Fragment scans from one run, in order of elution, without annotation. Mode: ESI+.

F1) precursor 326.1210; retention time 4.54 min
{"peakList": [[245.1546, 100], [130.0619, 88], [279.1207, 82], [251.1509, 79], [149.9793, 73], [244.1039, 69], [221.1092, 67], [198.1594, 55], [269.1823, 55], [144.0824, 53], [309.1575, 51], [139.1207, 49], [153.0548, 47], [228.1823, 47], [290.2175, 46], [112.1122, 44], [243.0967, 43], [147.0907, 42]]}

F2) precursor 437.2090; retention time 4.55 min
{"peakList": [[419.2322, 100], [131.0384, 60], [207.0716, 59], [266.9602, 46], [148.0576, 43], [115.1054, 40], [258.1729, 40], [121.0353, 38], [205.0476, 37], [337.1113, 36], [183.0763, 35], [121.0752, 34], [322.0620, 33], [163.0436, 31], [167.0881, 31], [207.0604, 31], [388.2210, 31], [393.2619, 31]]}

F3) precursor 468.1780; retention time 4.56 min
{"peakList": [[132.0665, 100], [225.0957, 31], [213.0922, 26], [319.1403, 15], [225.0846, 9], [450.2023, 8], [238.1017, 7], [425.1891, 6], [114.0970, 6], [307.0592, 6], [133.0737, 5], [126.1006, 5], [209.1616, 4], [450.1664, 4], [72.0524, 3], [267.1419, 3], [173.0620, 3], [85.0380, 3]]}

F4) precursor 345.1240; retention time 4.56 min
{"peakList": [[327.1518, 100], [328.1571, 34], [134.0606, 20], [286.1593, 12], [286.1092, 12], [264.1584, 12], [158.1257, 11], [211.0734, 11], [91.0587, 11], [328.1776, 10], [189.1439, 10], [145.0800, 10], [151.0412, 10], [203.0546, 10], [157.0885, 10], [239.1277, 9], [299.1902, 9], [107.0547, 9]]}

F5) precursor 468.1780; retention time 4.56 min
{"peakList": [[132.0654, 100], [213.0889, 31], [225.0986, 29], [225.0876, 21], [450.1967, 11], [133.0711, 6], [213.1034, 6], [319.1272, 6], [226.0968, 6], [214.0974, 5], [197.0939, 5], [319.1418, 4], [150.0750, 4], [169.1051, 4], [99.0509, 4], [396.1543, 4], [137.0596, 3], [114.0934, 3]]}

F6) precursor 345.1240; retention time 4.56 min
{"peakList": [[327.1497, 100], [328.1518, 38], [134.0626, 22], [172.0889, 17], [211.0677, 17], [296.2029, 17], [146.0676, 17], [309.1659, 15], [253.1015, 14], [227.1345, 13], [111.0778, 12], [121.0393, 11], [235.1443, 10], [179.0870, 10], [183.0411, 9], [196.1817, 9], [275.1211, 9], [247.1765, 9]]}

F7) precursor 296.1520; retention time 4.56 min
{"peakList": [[296.1523, 100], [197.0390, 36], [166.0685, 12], [214.0928, 12], [279.1090, 10], [198.1147, 9], [255.0772, 9], [89.0649, 9], [214.1906, 9], [121.1009, 8], [114.0908, 8], [138.0175, 8], [205.1103, 8], [147.0121, 8], [120.9905, 8], [215.0961, 8], [125.0972, 7], [109.0633, 7]]}

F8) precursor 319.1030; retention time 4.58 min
{"peakList": [[213.0916, 100], [119.0484, 76], [107.0489, 57], [169.1092, 56], [225.0912, 56], [179.0886, 53], [182.0794, 45], [169.0994, 39], [154.0823, 37], [197.0968, 30], [119.0552, 30], [137.0698, 28], [141.0663, 22], [210.0652, 21], [182.0704, 21], [219.1555, 20], [225.0996, 18], [302.2039, 16]]}

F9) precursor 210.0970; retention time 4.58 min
{"peakList": [[195.1035, 100], [181.0639, 14], [118.9953, 13], [86.9545, 11], [165.0721, 10], [208.1129, 9], [194.1017, 8], [111.0505, 7], [153.0671, 6], [93.0384, 6], [201.0647, 6], [134.0966, 6], [129.0684, 5], [103.0575, 5], [102.9315, 5], [149.0242, 5], [136.0836, 5], [161.9879, 4]]}

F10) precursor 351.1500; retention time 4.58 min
{"peakList": [[311.1856, 100], [333.1617, 81], [200.0739, 54], [157.0748, 49], [205.1496, 47], [112.1178, 43], [120.0836, 33], [289.1452, 31], [311.2051, 29], [315.1631, 29], [269.1489, 28], [114.0925, 27], [181.1052, 26], [214.0960, 25], [184.0740, 25], [270.1089, 24], [315.2165, 23], [226.1818, 23]]}

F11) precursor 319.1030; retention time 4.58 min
{"peakList": [[107.0499, 100], [213.0912, 68], [119.0475, 63], [169.0995, 51], [197.0947, 36], [179.0877, 31], [197.1036, 25], [225.0941, 21], [154.0806, 19], [182.0755, 17], [169.1100, 16], [119.0575, 15], [91.0604, 14], [77.0430, 14], [214.0982, 13], [169.0725, 11], [137.0621, 11], [112.1153, 11]]}

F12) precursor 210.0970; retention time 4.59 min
{"peakList": [[195.1073, 100], [79.0576, 17], [155.0790, 13], [196.1030, 11], [153.0676, 10], [182.0987, 10], [181.0682, 9], [165.0718, 9], [194.0928, 9], [167.0719, 9], [128.0377, 8], [119.0004, 8], [181.0818, 8], [119.0839, 7], [127.0623, 7], [169.1020, 7], [192.1019, 7], [161.0326, 7]]}

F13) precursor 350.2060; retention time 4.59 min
{"peakList": [[213.0919, 100], [333.1728, 56], [107.0494, 48], [315.1629, 43], [333.1399, 36], [213.1028, 34], [269.1575, 31], [293.1430, 22], [323.3830, 21], [196.0881, 21], [252.1127, 20], [225.0977, 20], [275.1374, 20], [270.0823, 19], [228.0367, 17], [333.1560, 17], [334.1852, 17], [140.0465, 16]]}

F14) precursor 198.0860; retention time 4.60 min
{"peakList": [[99.0085, 100], [152.0623, 93], [182.0981, 89], [116.0361, 66], [170.0883, 57], [181.0643, 49], [115.0526, 34], [72.9852, 33], [99.0145, 33], [165.0683, 33], [183.1083, 30], [131.0533, 28], [81.0722, 26], [116.9783, 26], [91.0553, 25], [118.0648, 25], [151.0541, 25], [157.1107, 24]]}

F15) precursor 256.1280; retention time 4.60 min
{"peakList": [[238.1612, 100], [241.1528, 74], [211.1857, 56], [141.1064, 55], [198.1270, 50], [239.0809, 38], [157.0531, 37], [224.1452, 37], [213.1006, 33], [136.0790, 33], [156.1358, 33], [241.1434, 32], [178.0755, 32], [200.2517, 31], [213.1477, 31], [98.0207, 31], [157.0885, 28], [120.0867, 27]]}

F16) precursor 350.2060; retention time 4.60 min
{"peakList": [[213.0897, 100], [107.0495, 44], [333.1912, 28], [277.1114, 23], [213.1056, 20], [333.1574, 19], [251.0828, 18], [239.1027, 17], [203.0842, 15], [119.0516, 15], [333.1352, 14], [333.1220, 13], [169.0591, 13], [225.0911, 12], [287.1836, 11], [129.0665, 11], [227.0661, 11], [275.1248, 11]]}

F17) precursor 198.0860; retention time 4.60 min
{"peakList": [[116.0368, 100], [153.0670, 88], [181.0692, 64], [116.9772, 62], [153.0746, 45], [182.0989, 45], [72.9875, 41], [156.0799, 39], [141.0679, 39], [152.0640, 30], [156.0885, 29], [99.0146, 29], [131.0532, 28], [98.0245, 27], [91.0551, 19], [157.1009, 19], [71.0107, 18], [183.0835, 18]]}

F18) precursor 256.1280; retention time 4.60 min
{"peakList": [[124.0571, 100], [156.1389, 68], [128.0729, 62], [240.1394, 54], [115.0652, 49], [128.0787, 43], [192.1096, 43], [132.1051, 39], [238.1576, 38], [157.1412, 36], [153.0750, 35], [241.1438, 35], [199.1316, 30], [238.1696, 30], [198.1276, 30], [98.0258, 29], [168.0560, 28], [236.1478, 28]]}

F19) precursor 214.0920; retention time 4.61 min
{"peakList": [[186.0918, 100], [158.0972, 15], [214.0881, 14], [157.0879, 9], [187.0993, 5], [185.0842, 4], [131.0723, 3], [170.0968, 3], [187.0899, 3], [92.0497, 3], [143.0760, 2], [159.1023, 2]]}

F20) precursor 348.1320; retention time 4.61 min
{"peakList": [[331.1348, 100], [225.0925, 49], [237.0916, 42], [240.1009, 39], [332.1377, 19], [313.1252, 11], [240.1106, 11], [291.1216, 10], [212.0852, 9], [119.0507, 9], [107.0517, 9], [213.0889, 7], [241.1038, 6], [226.0912, 5], [195.0863, 5], [238.0945, 5], [207.0800, 4], [248.1246, 4]]}

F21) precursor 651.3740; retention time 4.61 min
{"peakList": [[271.0634, 100], [133.0866, 15], [177.1159, 14], [591.3564, 13], [272.0645, 11], [89.0613, 8], [591.3767, 7], [177.1074, 6], [519.1143, 5], [592.3647, 4], [265.1703, 3], [178.1167, 3], [263.1654, 3], [272.0787, 3], [273.0825, 3], [478.1684, 2], [309.1994, 2]]}

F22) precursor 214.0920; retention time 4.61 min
{"peakList": [[186.0920, 100], [158.0980, 17], [157.0891, 9], [131.0755, 4], [187.0963, 4], [143.0762, 3], [185.0864, 3], [167.0774, 2], [141.0700, 2]]}

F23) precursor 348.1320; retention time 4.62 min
{"peakList": [[331.1357, 100], [225.0926, 50], [237.0941, 26], [291.1222, 15], [240.0989, 12], [313.1215, 10], [332.1346, 10], [240.1096, 9], [213.0890, 8], [114.0923, 7], [237.0834, 7], [119.0482, 7], [212.0844, 6], [107.0476, 6], [248.1265, 5], [107.0537, 5], [332.1504, 5], [241.1073, 4]]}

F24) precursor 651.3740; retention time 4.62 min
{"peakList": [[271.0631, 100], [133.0867, 41], [591.3625, 36], [89.0613, 27], [177.1167, 25], [272.0654, 15], [221.1438, 8], [592.3621, 7], [523.0791, 5], [346.0916, 5], [617.2690, 4], [580.5923, 4], [112.0782, 4], [327.2025, 3], [265.1639, 3], [87.0452, 3], [592.3400, 3], [221.1337, 3]]}

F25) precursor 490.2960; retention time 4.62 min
{"peakList": [[133.0870, 100], [103.0755, 97], [490.3015, 64], [147.1012, 56], [89.0593, 47], [177.1206, 19], [381.2835, 16], [408.2093, 16], [325.1841, 13], [369.0792, 12], [295.1962, 11], [299.1996, 11], [277.1825, 10], [177.1127, 10], [472.3003, 10], [422.3310, 9], [87.0462, 9], [352.0783, 9]]}

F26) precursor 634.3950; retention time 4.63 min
{"peakList": [[133.0863, 100], [89.0622, 54], [177.1165, 30], [591.3551, 12], [115.0881, 7], [596.7961, 7], [201.1311, 7], [253.0798, 5], [131.0677, 5], [175.0914, 5], [351.1868, 4], [395.2379, 4], [270.0908, 4], [216.1123, 4], [590.2238, 4], [308.0590, 4], [135.1024, 4], [472.3873, 4]]}

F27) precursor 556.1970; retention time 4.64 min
{"peakList": [[269.0811, 100], [288.1462, 14], [270.0870, 8], [289.1509, 4], [271.0642, 4], [144.1032, 3], [178.1276, 3], [270.1339, 3], [349.1953, 2]]}

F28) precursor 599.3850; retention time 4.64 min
{"peakList": [[269.0812, 100], [581.3979, 34], [337.2169, 25], [355.2326, 23], [128.0700, 22], [581.3781, 22], [341.2493, 16], [468.2988, 15], [582.4068, 14], [454.3278, 14], [332.1399, 13], [468.3163, 12], [228.1524, 11], [592.2884, 11], [469.3066, 10], [450.2949, 10], [555.1953, 10], [355.2187, 9]]}

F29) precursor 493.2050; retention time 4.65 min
{"peakList": [[375.1714, 100], [476.1642, 97], [357.1199, 87], [351.1252, 84], [381.2158, 79], [285.1252, 72], [227.1056, 71], [394.1511, 71], [154.0856, 69], [388.1753, 68], [363.1122, 66], [346.1408, 65], [248.1280, 62], [475.2822, 60], [435.2215, 57], [358.1298, 56], [252.1831, 54], [395.1960, 54]]}

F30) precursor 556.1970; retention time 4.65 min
{"peakList": [[269.0824, 100], [288.1470, 13], [270.0853, 10], [84.0800, 4], [289.1429, 4], [270.0941, 3], [144.1036, 3]]}

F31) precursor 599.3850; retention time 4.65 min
{"peakList": [[269.0832, 100], [581.3870, 25], [454.3352, 25], [269.0947, 23], [355.2206, 20], [228.1566, 15], [358.2746, 15], [468.3035, 15], [554.2176, 13], [296.1241, 11], [341.2605, 10], [210.1481, 8], [187.0656, 8], [373.2530, 8], [582.3937, 7], [341.2460, 7], [468.3171, 6], [315.1369, 6]]}

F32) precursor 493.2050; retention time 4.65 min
{"peakList": [[435.2230, 100], [321.1020, 54], [476.2163, 31], [220.1149, 30], [198.0373, 29], [112.1149, 28], [328.1721, 26], [219.1418, 25], [346.6772, 25], [348.6626, 23], [435.2430, 23], [357.2417, 22], [464.1910, 21], [415.1238, 20], [475.2554, 18], [366.2190, 17], [411.1980, 17], [271.0635, 16]]}

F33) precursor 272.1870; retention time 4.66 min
{"peakList": [[154.1236, 100], [81.0717, 70], [100.1119, 54], [153.0978, 52], [146.0732, 51], [121.1040, 46], [254.1509, 41], [214.1242, 33], [255.1889, 33], [145.0739, 32], [128.0773, 30], [190.0653, 30], [229.1954, 29], [109.0665, 28], [192.1403, 28], [210.1112, 26], [119.0884, 24], [186.1400, 24]]}

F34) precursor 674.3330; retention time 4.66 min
{"peakList": [[336.1534, 100], [336.1661, 99], [340.2654, 45], [209.1028, 41], [476.2536, 40], [137.0676, 33], [549.1424, 33], [333.7729, 31], [657.6716, 31], [629.3160, 26], [635.7156, 22], [657.3127, 22], [272.1065, 21]]}

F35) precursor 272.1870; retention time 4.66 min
{"peakList": [[100.1118, 100], [123.0847, 58], [94.0685, 52], [133.1094, 51], [83.0895, 44], [254.0841, 37], [126.0956, 34], [183.0776, 32], [256.0863, 31], [208.1749, 28], [135.1191, 26], [230.1480, 26], [154.1194, 25], [146.0775, 25], [154.1291, 23], [155.0825, 22], [171.0833, 21], [143.1140, 21]]}

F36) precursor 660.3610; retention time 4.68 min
{"peakList": [[387.2011, 100], [639.6367, 69], [387.1538, 64], [606.4397, 57], [633.3006, 57], [382.2580, 55], [308.1363, 52], [511.0724, 51], [253.0865, 47], [365.2052, 45], [606.4155, 43], [508.1079, 41], [223.1403, 35], [329.2185, 35], [458.2137, 34], [526.0263, 34], [594.2363, 34], [645.3621, 34]]}

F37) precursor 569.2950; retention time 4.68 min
{"peakList": [[351.1289, 100], [184.0675, 96], [347.1515, 70], [487.3340, 66], [98.1011, 65], [184.0747, 64], [453.3546, 57], [545.2799, 57], [185.0798, 55], [440.0469, 55], [236.0767, 54], [553.3209, 54], [348.1863, 53], [464.7213, 51], [465.3319, 51], [121.0821, 50], [227.0958, 50], [399.1827, 46]]}

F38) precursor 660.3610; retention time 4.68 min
{"peakList": [[547.1939, 100], [365.1987, 84], [642.2926, 57], [462.1761, 53], [640.2444, 52], [644.1619, 47], [305.2176, 44], [573.1925, 44], [462.1560, 43], [540.1288, 43], [637.8279, 42], [580.3151, 40], [451.2278, 38], [99.0511, 37], [166.0901, 35], [576.2040, 35], [644.2849, 35], [167.0718, 33]]}

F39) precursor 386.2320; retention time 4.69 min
{"peakList": [[214.1427, 100], [132.0660, 63], [114.0912, 37], [286.1646, 31], [196.1306, 27], [172.1412, 20], [112.1185, 19], [132.0746, 18], [125.0955, 16], [100.1139, 16], [170.1183, 15], [280.1938, 15], [178.1230, 13], [98.0643, 13], [369.2430, 13], [112.1101, 12], [263.1158, 12], [134.0818, 12]]}

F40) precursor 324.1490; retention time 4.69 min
{"peakList": [[207.0657, 100], [199.0910, 94], [197.1418, 92], [185.0674, 66], [228.0534, 65], [189.1355, 57], [195.0933, 56], [145.1017, 51], [210.0570, 50], [213.0611, 50], [121.0366, 45], [154.0580, 44], [177.0937, 44], [225.1511, 44], [125.0562, 43], [100.0539, 42], [280.9076, 42], [170.0821, 39]]}

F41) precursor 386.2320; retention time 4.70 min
{"peakList": [[214.1460, 100], [132.0647, 59], [286.1672, 54], [268.1586, 28], [368.2438, 26], [250.1492, 21], [114.0917, 19], [114.0576, 19], [214.1554, 18], [134.0840, 18], [132.0755, 17], [196.1328, 17], [215.1519, 16], [196.1463, 15], [116.0721, 13], [189.1368, 12], [98.0675, 12], [287.1791, 11]]}

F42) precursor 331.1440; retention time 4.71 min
{"peakList": [[259.1538, 100], [271.1566, 29], [260.1571, 20], [315.0676, 12], [210.0694, 12], [165.0688, 11], [183.0792, 8], [150.0705, 7], [314.2074, 7], [167.0865, 7], [83.0604, 7], [225.0535, 7], [270.1125, 6], [255.1531, 6], [273.1309, 6], [117.0830, 6], [173.0972, 6], [237.0876, 6]]}

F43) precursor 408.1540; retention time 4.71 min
{"peakList": [[253.0850, 100], [107.0513, 68], [138.0905, 37], [107.0445, 26], [201.1159, 17], [284.1295, 17], [302.1405, 14], [285.1368, 14], [195.1036, 14], [179.0935, 13], [138.0999, 13], [392.1225, 12], [254.0883, 12], [225.0875, 12], [390.2262, 12], [187.1167, 11], [366.2106, 11], [135.0813, 11]]}

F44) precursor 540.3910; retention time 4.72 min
{"peakList": [[524.3868, 100], [523.1381, 93], [410.3004, 92], [114.0891, 82], [227.1753, 77], [454.3211, 73], [228.1633, 68], [209.1623, 65], [392.3010, 59], [340.2628, 58], [216.1122, 53], [279.2083, 53], [392.2748, 52], [496.3002, 48], [428.0874, 47], [457.1098, 46], [210.1573, 43], [363.2961, 43]]}

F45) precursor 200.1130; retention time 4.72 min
{"peakList": [[184.1121, 100], [185.1195, 65], [157.0884, 10], [156.0814, 7], [186.1239, 5], [172.0765, 4], [154.0657, 4], [158.0935, 2], [171.1053, 2]]}

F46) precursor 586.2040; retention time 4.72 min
{"peakList": [[305.1017, 100], [417.8976, 13], [407.4907, 12], [128.0820, 10], [303.1642, 9], [151.0425, 8], [341.1762, 8], [383.1393, 8], [528.2602, 7], [365.2657, 7], [373.0493, 7], [327.1313, 7], [331.2312, 7], [133.0891, 6], [569.2318, 6], [526.1858, 5], [305.1939, 5], [255.1827, 5]]}

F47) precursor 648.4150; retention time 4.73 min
{"peakList": [[366.1935, 100], [461.1228, 91], [573.2222, 82], [365.2032, 75], [616.7813, 72], [486.7216, 69], [492.6807, 64], [266.0372, 63], [269.0855, 61], [503.1684, 61], [403.0815, 58], [366.2072, 57], [309.1048, 55], [133.0914, 53], [454.1224, 53], [133.0752, 52], [280.9974, 50], [367.0666, 50]]}

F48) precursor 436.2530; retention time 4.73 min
{"peakList": [[322.2483, 100], [323.2503, 21], [253.0987, 4], [114.0903, 3], [418.2615, 3], [418.2153, 3], [99.0444, 2], [335.1341, 2], [207.1249, 2], [327.1978, 2], [419.0849, 2]]}

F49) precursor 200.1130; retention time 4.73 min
{"peakList": [[184.1123, 100], [185.1200, 66], [157.0882, 9], [186.1245, 6], [156.0807, 4], [172.0768, 3], [154.0643, 3]]}

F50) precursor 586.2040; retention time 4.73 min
{"peakList": [[305.1007, 100], [261.1447, 13], [104.1147, 12], [269.0931, 11], [482.9536, 11], [384.1189, 10], [480.1627, 10], [339.1500, 9], [436.1334, 8], [524.1860, 8], [569.1688, 8], [290.1059, 8], [240.2250, 7], [245.1081, 7], [345.1399, 7], [411.1228, 7], [288.1452, 7], [277.1886, 7]]}

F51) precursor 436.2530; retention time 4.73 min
{"peakList": [[322.2495, 100], [323.2471, 10], [323.2642, 6], [112.1103, 4], [401.2772, 4], [217.1459, 3], [391.1424, 2], [387.1386, 2], [157.0380, 2], [229.1465, 2], [285.1142, 2], [418.1662, 2], [114.0601, 2], [331.1347, 2]]}

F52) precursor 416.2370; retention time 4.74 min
{"peakList": [[244.1561, 100], [112.1103, 86], [399.2660, 70], [398.2552, 64], [144.0642, 62], [226.1429, 56], [316.1789, 42], [126.0592, 34], [292.1608, 29], [180.1492, 29], [110.0622, 28], [316.1602, 28], [166.1247, 27], [376.0290, 26], [124.0491, 25], [311.1731, 25], [172.1352, 23], [334.1981, 23]]}

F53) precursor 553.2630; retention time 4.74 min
{"peakList": [[451.2476, 100], [492.6830, 54], [384.9693, 46], [303.1500, 45], [152.0403, 40], [475.2064, 37], [468.7248, 35], [112.1102, 29], [184.1003, 28], [535.3484, 28], [494.1961, 25], [488.7279, 24], [352.1627, 24], [323.1425, 23], [312.1508, 21], [414.9727, 21], [86.0994, 20], [457.1231, 20]]}

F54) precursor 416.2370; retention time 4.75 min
{"peakList": [[142.1265, 100], [226.1438, 87], [244.1515, 84], [172.1355, 72], [112.1176, 63], [257.1385, 61], [144.0665, 61], [255.0692, 58], [244.1596, 54], [316.1844, 42], [398.2489, 41], [127.0477, 35], [335.1953, 35], [144.0772, 34], [128.0733, 32], [398.2784, 32], [124.9978, 30], [86.0667, 28]]}

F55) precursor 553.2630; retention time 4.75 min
{"peakList": [[553.2624, 100], [268.2083, 29], [224.0988, 25], [142.1281, 23], [215.1400, 22], [408.7560, 19], [422.1942, 19], [289.1268, 18], [450.1880, 18], [500.5096, 18], [128.0725, 17], [337.1878, 16], [385.1887, 16], [536.7139, 16], [227.0341, 15], [446.2757, 15], [437.2191, 15], [323.1428, 14]]}

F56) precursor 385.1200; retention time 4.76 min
{"peakList": [[324.2031, 100], [257.1059, 93], [131.0582, 89], [144.1864, 89], [201.2055, 80], [172.1456, 73], [257.0831, 68], [89.0579, 58], [111.0494, 54], [285.1075, 52], [303.1405, 50], [114.0942, 48], [256.9634, 48], [132.0942, 46], [135.0542, 46], [344.1194, 44], [173.0960, 41], [190.0574, 39]]}

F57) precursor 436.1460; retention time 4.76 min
{"peakList": [[322.2617, 100], [230.1182, 70], [202.1276, 64], [320.7935, 52], [322.2452, 51], [275.1396, 51], [165.0557, 49], [295.1000, 46], [231.1101, 40], [231.1208, 38], [158.0809, 37], [419.3211, 37], [231.0950, 36], [344.1561, 35], [355.0760, 35], [382.2516, 35], [170.0603, 32], [344.1721, 31]]}

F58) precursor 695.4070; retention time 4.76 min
{"peakList": [[635.3915, 100], [133.0865, 83], [177.1137, 53], [636.3882, 39], [679.4072, 33], [89.0597, 27], [221.1435, 23], [89.0663, 15], [177.1237, 10], [131.0754, 8], [679.4326, 8], [265.1733, 7], [265.1628, 7], [309.1967, 7], [485.2919, 6], [175.0975, 6], [353.2137, 6], [117.0918, 4]]}

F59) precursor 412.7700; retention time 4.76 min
{"peakList": [[114.0906, 100], [268.2214, 33], [114.0975, 31], [228.1643, 29], [228.1741, 23], [220.1853, 23], [323.2336, 20], [245.1997, 19], [112.1123, 18], [275.0584, 18], [296.1689, 17], [210.1559, 16], [332.1120, 15], [326.2887, 15], [330.1376, 15], [141.1083, 14], [307.0780, 13], [239.0665, 12]]}

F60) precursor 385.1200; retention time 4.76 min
{"peakList": [[211.1656, 100], [257.1041, 85], [213.0891, 67], [136.0484, 58], [286.1659, 55], [357.1263, 55], [195.0727, 53], [179.0325, 50], [268.1575, 47], [343.9886, 42], [367.0912, 42], [304.1706, 40], [348.2245, 38], [111.1192, 36], [314.1802, 36], [134.1009, 35], [368.2458, 35], [107.0495, 34]]}

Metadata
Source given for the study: cover crops
Preparation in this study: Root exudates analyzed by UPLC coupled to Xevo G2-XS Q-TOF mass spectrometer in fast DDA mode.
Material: root exudate
Dataset: CoverCrop RootExudates LCMS/MS DDA
